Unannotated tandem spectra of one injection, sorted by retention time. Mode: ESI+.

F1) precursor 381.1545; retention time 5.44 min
# m/z | I(rel)
317.1388 | 100
363.1438 | 83
381.1495 | 73
271.1331 | 68
299.1281 | 64
345.1333 | 63
345.1708 | 52
335.1497 | 48
229.1226 | 48
257.1176 | 48
299.1646 | 47
243.1380 | 47
317.1749 | 46
173.0962 | 43
363.1822 | 42
215.1071 | 39
289.1440 | 38
157.1010 | 37
171.1168 | 37
364.1405 | 37
257.1539 | 36
327.1595 | 35
187.1123 | 34
213.1276 | 33
303.1233 | 33
145.1013 | 33
346.1344 | 33
161.0961 | 31

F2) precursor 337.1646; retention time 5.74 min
# m/z | I(rel)
319.1545 | 100
337.1682 | 96
273.1487 | 78
301.1436 | 72
231.1379 | 54
291.1593 | 52
255.1378 | 47
236.1284 | 45
245.1536 | 42
213.1276 | 42
157.1013 | 39
291.1231 | 39
227.1430 | 38
173.0963 | 37
203.1067 | 37
159.1169 | 35
171.1167 | 34
145.1011 | 34
185.1326 | 34
175.1120 | 33
259.1324 | 33
199.1118 | 33
273.1126 | 32
217.1224 | 32
245.1171 | 32
319.1172 | 30
187.1120 | 30
320.1535 | 29

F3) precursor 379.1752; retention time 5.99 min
# m/z | I(rel)
379.1792 | 100
361.1664 | 82
315.1599 | 81
343.1551 | 65
297.1491 | 49
269.1542 | 49
333.1709 | 46
362.1658 | 41
241.1223 | 35
255.1384 | 34
287.1649 | 31
361.1274 | 31
301.1440 | 31
344.1559 | 30
315.1234 | 30
227.1075 | 27
273.1490 | 26
171.1165 | 26
145.1011 | 25
213.1278 | 25
209.1329 | 24
199.1119 | 24
229.1227 | 24
227.1431 | 24
157.1013 | 24
173.0962 | 24
283.1332 | 22
325.1437 | 22

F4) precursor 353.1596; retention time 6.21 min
# m/z | I(rel)
335.1488 | 100
289.1436 | 97
307.1534 | 81
271.1331 | 73
336.1510 | 65
317.1379 | 65
353.1559 | 61
229.1227 | 60
243.1382 | 59
318.1411 | 52
261.1489 | 50
187.1117 | 50
159.1170 | 49
275.1278 | 48
247.1325 | 47
201.1274 | 46
289.1795 | 40
245.1538 | 40
119.0857 | 38
317.1747 | 38
215.1069 | 36
171.1169 | 36
233.1168 | 36
173.0960 | 35
203.1068 | 34
145.1012 | 33
107.0859 | 33
290.1461 | 32

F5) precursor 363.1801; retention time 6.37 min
# m/z | I(rel)
345.1702 | 100
299.1642 | 66
327.1595 | 55
317.1753 | 54
317.1386 | 41
271.1693 | 39
345.1328 | 39
281.1537 | 38
257.1535 | 37
299.1280 | 36
285.1485 | 35
243.1383 | 33
271.1335 | 31
173.0963 | 30
157.1012 | 29
171.1169 | 29
303.1592 | 28
211.1118 | 28
229.1223 | 28
145.1011 | 27
253.1591 | 26
239.1428 | 25
257.1162 | 24
135.0805 | 24
107.0859 | 24
215.1074 | 24
169.1009 | 22
225.1278 | 22

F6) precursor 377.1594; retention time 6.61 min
# m/z | I(rel)
377.1580 | 100
359.1482 | 47
331.1540 | 40
359.1859 | 40
313.1436 | 34
313.1798 | 29
285.1487 | 29
341.1749 | 26
341.1381 | 25
299.1648 | 23
295.1328 | 22
267.1383 | 22
271.1327 | 21
243.1384 | 20
171.1170 | 20
253.1228 | 19
145.1014 | 19
157.1010 | 19
225.1274 | 19
159.1169 | 19
295.1689 | 19
173.0964 | 18
215.1064 | 18
229.1231 | 18
239.1426 | 18
317.1381 | 17
187.1115 | 17
331.1916 | 17

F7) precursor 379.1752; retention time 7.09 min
# m/z | I(rel)
379.1735 | 100
361.1646 | 100
362.1657 | 77
315.1591 | 71
343.1540 | 59
333.1696 | 53
269.1544 | 50
344.1570 | 48
297.1489 | 46
171.1166 | 44
255.1384 | 42
119.0858 | 40
287.1644 | 37
107.0860 | 37
161.0962 | 37
301.1435 | 36
173.0966 | 36
157.1013 | 36
316.1626 | 34
273.1489 | 33
135.0804 | 33
315.1958 | 33
109.0653 | 33
185.1326 | 32
203.1066 | 32
121.1016 | 31
213.1276 | 31
343.1917 | 31

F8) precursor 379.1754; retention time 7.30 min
# m/z | I(rel)
379.1717 | 100
315.1594 | 89
361.1638 | 85
362.1657 | 71
343.1539 | 70
344.1575 | 59
269.1540 | 55
140.1071 | 55
119.0857 | 51
297.1487 | 50
361.2023 | 50
255.1378 | 50
333.1697 | 47
301.1441 | 45
171.1169 | 40
173.0965 | 40
157.1012 | 40
315.1964 | 39
107.0859 | 38
343.1907 | 38
273.1490 | 38
81.0704 | 37
159.1169 | 37
213.1273 | 36
227.1432 | 35
217.1231 | 35
319.1551 | 34
316.1614 | 33

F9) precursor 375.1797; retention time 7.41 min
# m/z | I(rel)
375.1784 | 100
357.1696 | 19
329.1754 | 16
311.1640 | 14
283.1692 | 12
145.1011 | 10
157.1011 | 10
357.2071 | 9
171.1166 | 9
339.1580 | 9
269.1540 | 8
315.1588 | 8
255.1382 | 8
297.1485 | 7
133.1014 | 7
209.1327 | 7
119.0857 | 7
107.0859 | 7
357.1313 | 7
105.0703 | 7
95.0862 | 7
223.1487 | 7
241.1218 | 7
293.1534 | 7
159.1170 | 6
213.1279 | 6
195.1170 | 6
339.1964 | 6

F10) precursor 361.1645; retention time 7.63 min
# m/z | I(rel)
361.1634 | 100
343.1544 | 36
315.1576 | 28
297.1493 | 26
343.1917 | 24
269.1544 | 22
135.0807 | 20
325.1439 | 19
157.1012 | 19
109.0652 | 18
297.1855 | 18
255.1375 | 17
325.1808 | 14
283.1335 | 14
121.1015 | 14
84.0814 | 14
107.0860 | 13
213.1275 | 13
195.1174 | 12
251.1435 | 12
301.1438 | 12
159.1170 | 12
149.0961 | 12
81.0706 | 12
227.1427 | 12
171.1174 | 12
161.0962 | 12
209.1327 | 12

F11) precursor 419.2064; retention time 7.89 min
# m/z | I(rel)
419.2123 | 100
401.1936 | 64
109.0652 | 39
107.0859 | 36
119.0856 | 35
157.1012 | 33
383.1881 | 32
123.0807 | 31
161.0958 | 31
337.1800 | 30
133.1009 | 30
105.0702 | 30
145.1014 | 29
159.1171 | 27
121.1016 | 27
173.0962 | 26
177.0912 | 26
295.1683 | 26
183.1173 | 26
355.1897 | 26
93.0703 | 26
95.0496 | 26
95.0859 | 25
121.0650 | 25
165.0909 | 25
191.1066 | 24
197.1324 | 24
341.1733 | 24

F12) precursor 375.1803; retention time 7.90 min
# m/z | I(rel)
375.1789 | 100
357.1700 | 35
329.1745 | 25
311.1643 | 24
339.1587 | 17
269.1543 | 16
357.2067 | 15
145.1013 | 14
283.1694 | 13
315.1595 | 13
339.1960 | 13
311.2004 | 13
119.0858 | 13
255.1385 | 11
107.0858 | 11
109.0651 | 11
187.1119 | 11
297.1489 | 11
157.1014 | 11
93.0706 | 11
123.0810 | 11
329.2126 | 11
241.1228 | 10
209.1324 | 10
149.0965 | 10
211.1488 | 10
95.0860 | 10
133.1018 | 10

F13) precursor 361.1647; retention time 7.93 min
# m/z | I(rel)
361.1630 | 100
343.1906 | 37
343.1537 | 33
315.1591 | 27
297.1484 | 24
297.1847 | 22
269.1540 | 21
107.0859 | 21
325.1798 | 20
241.1227 | 18
315.1957 | 17
119.0855 | 17
157.1015 | 17
123.0808 | 15
171.1174 | 15
325.1433 | 15
255.1371 | 15
237.1289 | 14
283.1324 | 14
301.1476 | 13
161.0965 | 13
109.0650 | 13
121.1016 | 13
105.0701 | 13
145.1013 | 13
173.0956 | 13
209.1327 | 13
183.1170 | 13

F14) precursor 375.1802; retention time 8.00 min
# m/z | I(rel)
375.1786 | 100
357.1692 | 36
329.1750 | 25
357.2071 | 20
339.1966 | 17
311.1647 | 17
173.0961 | 16
339.1579 | 15
283.1693 | 15
107.0859 | 15
133.1012 | 15
269.1541 | 14
171.1164 | 14
297.1489 | 14
159.1167 | 14
157.1011 | 14
149.0960 | 13
195.1161 | 13
315.1590 | 12
329.2117 | 12
135.0804 | 12
95.0862 | 12
199.1125 | 11
83.0499 | 11
241.1220 | 11
119.0857 | 11
183.1170 | 11
105.0701 | 11

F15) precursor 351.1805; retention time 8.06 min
# m/z | I(rel)
333.1697 | 100
287.1643 | 79
319.1541 | 73
351.1837 | 70
273.1492 | 67
269.1539 | 58
334.1730 | 56
315.1588 | 56
305.1751 | 55
159.1174 | 51
231.1382 | 50
171.1171 | 48
227.1431 | 47
107.0860 | 47
157.1013 | 46
245.1542 | 45
255.1385 | 45
175.1118 | 44
121.1015 | 44
185.1333 | 43
316.1623 | 43
119.0856 | 43
173.1329 | 41
145.1017 | 41
333.2065 | 38
259.1697 | 36
109.1016 | 36
95.0862 | 35

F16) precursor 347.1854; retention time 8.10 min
# m/z | I(rel)
329.1757 | 100
283.1698 | 92
301.1804 | 81
135.0807 | 65
176.0740 | 61
311.1645 | 57
299.2053 | 46
194.0847 | 44
255.1750 | 42
177.0773 | 39
145.1014 | 39
136.0839 | 38
287.1649 | 38
107.0858 | 37
301.1437 | 37
269.1541 | 36
159.1171 | 34
241.1218 | 33
119.0857 | 33
329.1381 | 33
105.0704 | 33
185.1323 | 33
173.0961 | 33
157.1010 | 32
241.1578 | 32
187.1117 | 31
133.1014 | 30
93.0704 | 30

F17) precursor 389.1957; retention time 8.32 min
# m/z | I(rel)
389.1942 | 100
371.1851 | 28
353.1746 | 16
325.1800 | 16
107.0860 | 15
343.1908 | 15
119.0856 | 13
157.1010 | 13
145.1011 | 13
283.1683 | 11
371.2238 | 11
95.0498 | 11
109.0652 | 11
311.1643 | 11
329.1749 | 10
121.1016 | 10
133.1014 | 10
149.0961 | 10
105.0703 | 10
171.1168 | 10
95.0860 | 9
255.1384 | 9
109.1015 | 9
173.0964 | 9
229.1224 | 9
307.1688 | 9
269.1535 | 8
225.1284 | 8

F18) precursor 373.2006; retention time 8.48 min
# m/z | I(rel)
373.1997 | 100
355.1911 | 14
309.1852 | 10
119.0862 | 7
327.1965 | 7
107.0863 | 7
109.1013 | 6
337.1798 | 6
95.0862 | 6
105.0707 | 6
355.1534 | 6
183.1171 | 5
327.1587 | 5
109.0654 | 5
313.1805 | 5
159.1172 | 5
157.1017 | 5
195.1179 | 5
133.1014 | 5
295.1699 | 5
95.0498 | 5
93.0705 | 4
145.1019 | 4
171.1172 | 4
147.0809 | 4
161.0963 | 4
121.1015 | 4
135.0807 | 4

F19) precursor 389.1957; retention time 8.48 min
# m/z | I(rel)
389.1945 | 100
371.1845 | 34
343.1904 | 20
325.1798 | 18
119.0857 | 18
107.0861 | 17
311.1649 | 15
371.2231 | 14
135.0804 | 14
159.1170 | 13
283.1695 | 13
121.1015 | 13
145.1013 | 13
171.1166 | 13
133.1015 | 13
197.1330 | 13
93.0705 | 12
353.1750 | 12
241.1221 | 12
95.0861 | 11
173.0961 | 11
109.0651 | 11
185.0968 | 11
149.0962 | 11
159.0803 | 11
329.1754 | 10
105.0705 | 10
157.1013 | 10

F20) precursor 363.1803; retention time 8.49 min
# m/z | I(rel)
363.1785 | 100
345.1697 | 82
327.1586 | 62
299.1639 | 60
317.1746 | 53
107.0859 | 41
145.1013 | 40
345.2059 | 37
157.1011 | 37
285.1484 | 37
257.1536 | 36
271.1696 | 35
281.1536 | 35
327.1958 | 35
243.1389 | 34
95.0861 | 34
119.0859 | 32
197.1321 | 31
173.0965 | 30
303.1592 | 30
171.1169 | 30
159.1167 | 30
135.0806 | 29
133.1006 | 29
109.0650 | 29
346.1714 | 28
109.1016 | 27
123.0805 | 27

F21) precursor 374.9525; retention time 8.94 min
# m/z | I(rel)
301.8998 | 100
222.9814 | 31
220.9834 | 27
374.9522 | 8
357.2069 | 3
357.1677 | 2

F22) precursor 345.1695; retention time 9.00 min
# m/z | I(rel)
345.1685 | 100
327.1584 | 34
327.1962 | 30
299.1649 | 28
281.1546 | 22
157.1010 | 21
285.1494 | 20
155.1068 | 19
95.0860 | 19
119.0856 | 18
197.1324 | 18
225.1276 | 17
107.0859 | 16
121.1013 | 16
109.0655 | 16
267.1387 | 16
299.2010 | 16
239.1421 | 16
183.1165 | 15
171.1164 | 15
93.0705 | 14
105.0704 | 14
145.1017 | 14
309.1853 | 14
175.0757 | 14
135.0807 | 14
81.0705 | 14
143.0857 | 13

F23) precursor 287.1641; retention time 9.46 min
# m/z | I(rel)
287.1631 | 100
229.1223 | 69
149.0962 | 23
187.1118 | 23
269.1535 | 12
121.0650 | 9
241.1589 | 9
227.1430 | 8
159.1168 | 8
157.1012 | 8
211.1120 | 8
121.1015 | 7
201.1280 | 7
183.1169 | 6
185.1327 | 6
109.0652 | 6
133.1012 | 5
172.0883 | 5
179.1068 | 5
245.1537 | 5
137.0962 | 5
223.1484 | 4
145.1014 | 4
185.0961 | 4
199.1480 | 4
171.1167 | 4
145.0650 | 4
107.0859 | 4

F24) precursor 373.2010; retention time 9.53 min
# m/z | I(rel)
373.1982 | 100
355.1904 | 33
107.0857 | 26
119.0859 | 23
327.1959 | 22
355.2607 | 22
309.1852 | 20
133.1012 | 20
159.1167 | 18
171.1166 | 18
95.0862 | 18
185.1329 | 16
157.1013 | 16
105.0703 | 16
81.0705 | 16
173.1333 | 15
145.1015 | 15
355.2266 | 15
135.0807 | 14
109.0652 | 14
121.1016 | 14
161.0963 | 13
93.0705 | 13
337.1800 | 13
131.0859 | 13
149.0966 | 12
183.1174 | 12
197.1329 | 12

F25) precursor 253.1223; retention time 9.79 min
# m/z | I(rel)
235.1119 | 100
253.1215 | 78
175.0755 | 77
95.0860 | 9
207.0824 | 8
119.0859 | 8
105.0340 | 7
193.1007 | 7
207.1191 | 7
109.1021 | 6
121.0287 | 6
217.1218 | 6
161.0593 | 6
123.0805 | 6
81.0703 | 6
91.0546 | 6
220.0884 | 5
235.1491 | 5
211.1111 | 5
93.0702 | 4
121.1012 | 4
133.1010 | 4
123.1167 | 4
105.0701 | 4
107.0857 | 4
131.0855 | 4
209.1315 | 4
218.0932 | 4

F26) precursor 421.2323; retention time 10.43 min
# m/z | I(rel)
421.2374 | 100
95.0860 | 25
119.0857 | 24
109.1015 | 22
93.0705 | 21
321.1445 | 20
146.9820 | 19
105.0702 | 18
81.0704 | 17
157.1012 | 16
145.1017 | 16
107.0861 | 16
133.1013 | 15
121.1013 | 15
143.0860 | 15
149.0965 | 15
97.0652 | 15
159.1171 | 15
135.0807 | 15
163.1119 | 13
95.0495 | 13
109.0653 | 13
123.1171 | 13
183.1173 | 13
195.1177 | 12
175.1122 | 12
209.1326 | 12
147.1173 | 12

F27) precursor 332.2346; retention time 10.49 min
# m/z | I(rel)
91.0548 | 100
240.2689 | 60
149.0600 | 10
150.0633 | 7
291.2312 | 5
109.1020 | 4
81.0704 | 4
121.1014 | 4
279.2324 | 4
95.0860 | 4
93.0704 | 4
272.1730 | 3
315.1960 | 3
296.2589 | 3
133.1016 | 3
283.1699 | 3
107.0858 | 3
123.1172 | 2
159.1176 | 2
171.1167 | 2
157.1015 | 2

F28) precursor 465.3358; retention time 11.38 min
# m/z | I(rel)
385.2925 | 100
465.3407 | 44
409.2736 | 15
203.1066 | 9
353.2121 | 6
259.1690 | 6
95.0859 | 4
81.0709 | 3
109.1014 | 3
175.1128 | 3
441.0747 | 3
77.9570 | 3
123.0805 | 3

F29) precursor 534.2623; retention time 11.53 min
# m/z | I(rel)
534.2628 | 100
461.2338 | 57
433.2393 | 24
447.2172 | 19
519.2396 | 9
462.2397 | 4
434.2465 | 3
504.2526 | 2
446.2106 | 1

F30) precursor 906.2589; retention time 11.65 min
# m/z | I(rel)
359.0288 | 100
91.0579 | 95
299.0618 | 86
239.0945 | 82
225.0431 | 69
355.0706 | 66
429.0885 | 62
167.0554 | 53
285.0095 | 47
149.0450 | 41
221.0849 | 31
268.9789 | 20
227.0224 | 17
373.0818 | 14
281.0511 | 12
303.0206 | 12
415.0396 | 12
418.9939 | 11
342.9978 | 11
283.0298 | 9
344.9761 | 9
324.9859 | 8
860.8415 | 7
526.8607 | 7
99.9005 | 7
93.0373 | 6
402.9773 | 6
527.1604 | 6

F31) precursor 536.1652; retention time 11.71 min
# m/z | I(rel)
299.0618 | 100
167.0555 | 27
149.0449 | 19
344.9767 | 16
91.0580 | 15
281.0510 | 15
415.0364 | 10
283.0308 | 9
239.0946 | 8
359.0283 | 7
225.0428 | 5
223.0637 | 4
503.1057 | 3
221.0849 | 2

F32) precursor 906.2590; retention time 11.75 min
# m/z | I(rel)
359.0288 | 100
299.0618 | 89
91.0580 | 80
355.0709 | 76
239.0950 | 74
167.0555 | 52
225.0428 | 51
429.0889 | 46
221.0846 | 42
285.0101 | 40
149.0449 | 33
281.0522 | 14
341.0180 | 14
344.9774 | 13
418.9948 | 12
268.9788 | 12
227.0227 | 11
373.0818 | 8
283.0312 | 8
303.0223 | 7
342.9984 | 6
328.7041 | 5
766.9624 | 5
84.9151 | 4

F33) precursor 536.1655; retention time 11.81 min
# m/z | I(rel)
299.0619 | 100
167.0556 | 28
149.0450 | 21
344.9767 | 16
281.0511 | 14
91.0579 | 12
415.0368 | 12
359.0286 | 9
239.0950 | 7
283.0305 | 7
225.0428 | 5
223.0640 | 5
221.0844 | 4
503.1070 | 4

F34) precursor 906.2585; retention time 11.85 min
# m/z | I(rel)
359.0287 | 100
299.0618 | 85
91.0579 | 81
239.0952 | 76
355.0704 | 72
225.0432 | 55
429.0891 | 51
285.0098 | 48
167.0555 | 47
149.0448 | 33
221.0841 | 29
344.9753 | 16
418.9946 | 14
341.0154 | 13
268.9786 | 13
281.0520 | 12
227.0221 | 11
415.0376 | 11
373.0809 | 11
324.9873 | 9
342.9977 | 8
303.0218 | 6
295.1046 | 6
114.0736 | 5
239.1186 | 5
429.1438 | 5
283.0308 | 5
93.0371 | 4

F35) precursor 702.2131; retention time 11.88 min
# m/z | I(rel)
355.0698 | 100
91.0579 | 81
299.0616 | 72
359.0282 | 70
285.0095 | 62
223.0636 | 48
225.0428 | 34
429.0886 | 32
371.1010 | 28
167.0554 | 24
149.0448 | 17
268.9782 | 16
373.0804 | 13
303.0202 | 11
281.0508 | 10
227.0221 | 9
297.0823 | 9
341.0175 | 8
342.9970 | 6
445.1198 | 6
283.0303 | 6
324.9864 | 5
239.0947 | 4
114.0736 | 3
266.9980 | 3
93.0371 | 3
75.0267 | 3
221.0842 | 2

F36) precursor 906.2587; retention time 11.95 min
# m/z | I(rel)
359.0284 | 100
91.0579 | 80
299.0617 | 79
239.0950 | 76
355.0701 | 74
429.0890 | 54
225.0429 | 51
167.0555 | 39
149.0448 | 36
285.0098 | 36
221.0844 | 30
373.0797 | 13
418.9963 | 12
227.0217 | 12
281.0508 | 11
344.9778 | 11
341.0190 | 10
268.9777 | 10
303.0203 | 9
415.0374 | 6
342.9973 | 6
295.1039 | 6
324.9878 | 6
283.0312 | 6
114.0737 | 4
225.0644 | 3
400.9826 | 3
447.1003 | 3

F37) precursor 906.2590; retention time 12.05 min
# m/z | I(rel)
359.0285 | 100
91.0579 | 91
355.0699 | 89
299.0617 | 83
239.0951 | 81
429.0890 | 61
225.0430 | 52
167.0555 | 51
285.0096 | 43
221.0845 | 37
149.0450 | 35
281.0507 | 14
227.0225 | 14
344.9767 | 14
268.9783 | 12
341.0185 | 12
418.9948 | 11
373.0801 | 11
342.9968 | 10
415.0363 | 9
303.0198 | 8
283.0301 | 8
295.1024 | 7
114.0740 | 4
93.0373 | 3
324.9864 | 3
447.0990 | 3
266.9980 | 3

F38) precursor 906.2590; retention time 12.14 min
# m/z | I(rel)
359.0287 | 100
91.0580 | 94
299.0619 | 89
239.0951 | 72
355.0703 | 71
225.0430 | 54
429.0891 | 48
167.0555 | 48
285.0098 | 47
149.0451 | 40
221.0845 | 36
227.0226 | 14
344.9774 | 13
418.9957 | 12
268.9784 | 12
281.0517 | 12
341.0178 | 12
373.0805 | 9
342.9987 | 8
283.0307 | 8
324.9863 | 8
303.0208 | 7
415.0382 | 6
295.1037 | 4
93.0373 | 4
114.0737 | 4
75.0268 | 3
447.0989 | 2

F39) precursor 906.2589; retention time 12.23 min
# m/z | I(rel)
359.0285 | 100
91.0579 | 87
299.0619 | 83
355.0702 | 81
239.0950 | 73
429.0891 | 53
225.0430 | 50
167.0555 | 45
285.0098 | 43
149.0450 | 35
221.0845 | 32
344.9765 | 13
227.0223 | 13
281.0511 | 12
341.0179 | 12
268.9786 | 12
418.9954 | 11
373.0809 | 10
342.9973 | 9
303.0207 | 8
415.0364 | 8
283.0309 | 8
324.9868 | 7
295.1037 | 6
447.0991 | 4
114.0735 | 3
93.0371 | 3
75.0266 | 3

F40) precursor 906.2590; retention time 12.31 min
# m/z | I(rel)
359.0284 | 100
91.0579 | 94
299.0617 | 89
355.0702 | 84
239.0950 | 77
429.0891 | 58
225.0429 | 56
167.0555 | 46
285.0097 | 43
149.0450 | 38
221.0845 | 36
268.9782 | 13
341.0174 | 13
418.9954 | 13
227.0222 | 13
344.9763 | 12
281.0513 | 11
373.0814 | 11
342.9968 | 9
415.0366 | 8
283.0303 | 8
324.9877 | 6
303.0211 | 6
295.1035 | 6
114.0740 | 3
447.0999 | 3
266.9996 | 3
93.0374 | 3

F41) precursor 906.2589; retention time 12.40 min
# m/z | I(rel)
359.0283 | 100
299.0617 | 89
91.0579 | 86
355.0699 | 81
239.0949 | 69
429.0887 | 62
225.0428 | 54
167.0554 | 46
285.0096 | 43
149.0449 | 37
221.0844 | 36
227.0219 | 15
341.0184 | 14
268.9782 | 13
281.0512 | 13
418.9948 | 12
373.0800 | 12
344.9758 | 12
342.9969 | 10
283.0307 | 8
324.9865 | 8
303.0201 | 8
415.0352 | 8
295.1026 | 6
114.0737 | 4
75.0269 | 4
447.0996 | 3
266.9996 | 3

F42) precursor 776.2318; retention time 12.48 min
# m/z | I(rel)
355.0700 | 100
299.0617 | 100
91.0579 | 89
285.0096 | 74
359.0284 | 66
225.0429 | 36
223.0637 | 36
167.0555 | 29
371.1013 | 23
149.0450 | 23
429.0888 | 21
268.9784 | 20
281.0509 | 16
303.0203 | 13
373.0804 | 12
227.0222 | 10
283.0302 | 8
342.9973 | 7
341.0178 | 7
344.9768 | 6
239.0949 | 6
297.0822 | 6
324.9867 | 5
415.0365 | 5
445.1201 | 5
114.0737 | 4
75.0267 | 4
266.9984 | 4

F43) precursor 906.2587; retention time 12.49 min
# m/z | I(rel)
359.0285 | 100
91.0579 | 81
355.0702 | 80
299.0619 | 80
239.0951 | 77
225.0431 | 53
429.0891 | 52
167.0555 | 47
285.0096 | 44
149.0449 | 33
221.0845 | 32
268.9785 | 14
344.9772 | 13
227.0226 | 12
418.9954 | 12
341.0186 | 12
281.0512 | 11
373.0798 | 11
342.9963 | 9
303.0209 | 8
415.0374 | 7
283.0303 | 7
295.1021 | 6
324.9863 | 5
93.0372 | 3
447.0984 | 3
114.0738 | 3
75.0268 | 3

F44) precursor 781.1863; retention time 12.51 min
# m/z | I(rel)
781.1882 | 100
91.0580 | 23
357.0704 | 11
287.0094 | 9
301.0612 | 9
359.0675 | 8
358.0709 | 8
302.0599 | 8
300.0635 | 8
356.0728 | 7
286.0114 | 7
362.0282 | 5
167.0559 | 5
355.0724 | 4
285.0110 | 4
225.0430 | 4
299.0636 | 4
361.0266 | 4
288.0106 | 4
549.2079 | 3
225.0619 | 3
75.0444 | 3
224.0641 | 3
360.0765 | 3
90.9040 | 3

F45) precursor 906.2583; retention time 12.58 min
# m/z | I(rel)
359.0284 | 100
299.0617 | 83
91.0579 | 82
355.0699 | 76
239.0949 | 66
429.0885 | 53
225.0428 | 49
167.0554 | 46
285.0097 | 40
221.0841 | 32
149.0449 | 30
344.9762 | 14
281.0515 | 12
268.9791 | 11
227.0222 | 10
341.0166 | 10
418.9950 | 10
342.9980 | 10
373.0797 | 9
303.0202 | 8
324.9842 | 7
295.1043 | 6
415.0374 | 6
283.0306 | 6
447.0978 | 4
93.0369 | 3
313.1133 | 3
400.9845 | 3

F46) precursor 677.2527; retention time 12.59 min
# m/z | I(rel)
677.2531 | 100
597.3229 | 14
595.3301 | 12
398.1205 | 6
482.5705 | 6
578.1896 | 6
201.2354 | 5
284.9116 | 5
96.9312 | 4

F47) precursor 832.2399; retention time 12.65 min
# m/z | I(rel)
355.0697 | 100
299.0618 | 84
91.0579 | 73
239.0945 | 63
285.0098 | 40
167.0553 | 37
359.0277 | 34
225.0437 | 25
221.0842 | 24
149.0451 | 23
344.9768 | 16
268.9786 | 15
415.0354 | 13
281.0510 | 12
418.9948 | 11
303.0211 | 11
429.0867 | 9
283.0308 | 7
342.9969 | 6
373.0786 | 6
622.5734 | 5
430.0725 | 4
340.8264 | 4
227.0213 | 4
114.0736 | 4
108.0229 | 4
109.1015 | 4

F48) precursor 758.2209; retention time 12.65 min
# m/z | I(rel)
299.0615 | 100
91.0580 | 40
359.0287 | 40
167.0555 | 40
149.0449 | 30
239.0950 | 28
225.0428 | 18
344.9767 | 16
281.0507 | 15
415.0381 | 13
355.0708 | 12
221.0855 | 11
285.0098 | 8
429.0890 | 8
283.0302 | 6
227.0230 | 5
341.0193 | 5
503.1121 | 4
342.9958 | 4
733.1782 | 4
266.9996 | 4
373.0812 | 3
666.8064 | 3
584.4987 | 3
380.7365 | 3
134.0834 | 3
175.1323 | 3
227.1170 | 3

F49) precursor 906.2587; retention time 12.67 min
# m/z | I(rel)
359.0286 | 100
91.0580 | 83
299.0619 | 82
355.0703 | 79
239.0950 | 72
429.0893 | 54
225.0430 | 51
167.0554 | 45
285.0096 | 40
149.0450 | 35
221.0846 | 32
344.9767 | 14
341.0169 | 12
227.0220 | 12
281.0516 | 11
268.9788 | 9
373.0822 | 9
418.9972 | 9
324.9865 | 8
342.9973 | 8
283.0301 | 8
415.0376 | 8
303.0197 | 7
226.9523 | 4
93.0372 | 3
223.0635 | 3
285.0390 | 3
75.0266 | 3

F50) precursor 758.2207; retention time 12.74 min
# m/z | I(rel)
299.0618 | 100
359.0284 | 39
91.0579 | 31
167.0555 | 30
239.0950 | 23
149.0450 | 20
225.0430 | 20
344.9760 | 16
415.0368 | 15
355.0695 | 15
429.0891 | 13
221.0847 | 11
281.0505 | 11
503.1086 | 9
285.0096 | 7
283.0308 | 6
227.0223 | 4
341.0179 | 4
268.9786 | 3
342.9981 | 3
324.9864 | 2

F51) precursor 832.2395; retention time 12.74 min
# m/z | I(rel)
355.0699 | 100
299.0618 | 81
239.0950 | 50
91.0579 | 49
167.0555 | 30
285.0093 | 30
359.0284 | 24
225.0427 | 24
221.0836 | 22
149.0447 | 18
344.9768 | 15
373.0803 | 13
281.0501 | 11
268.9785 | 8
415.0362 | 8
303.0213 | 8
418.9958 | 6
227.0227 | 6
283.0291 | 5
299.0947 | 4
429.0878 | 3
342.9975 | 3
341.0191 | 3
93.0370 | 2
415.4499 | 2
145.0367 | 2
95.0860 | 2
137.0225 | 2

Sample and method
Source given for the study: environmental samples
Mass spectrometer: Q Exactive
Preparation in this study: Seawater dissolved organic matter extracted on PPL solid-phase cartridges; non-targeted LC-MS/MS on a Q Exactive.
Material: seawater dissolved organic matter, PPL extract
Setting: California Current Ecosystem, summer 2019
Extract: PPL solid-phase extraction
Dataset: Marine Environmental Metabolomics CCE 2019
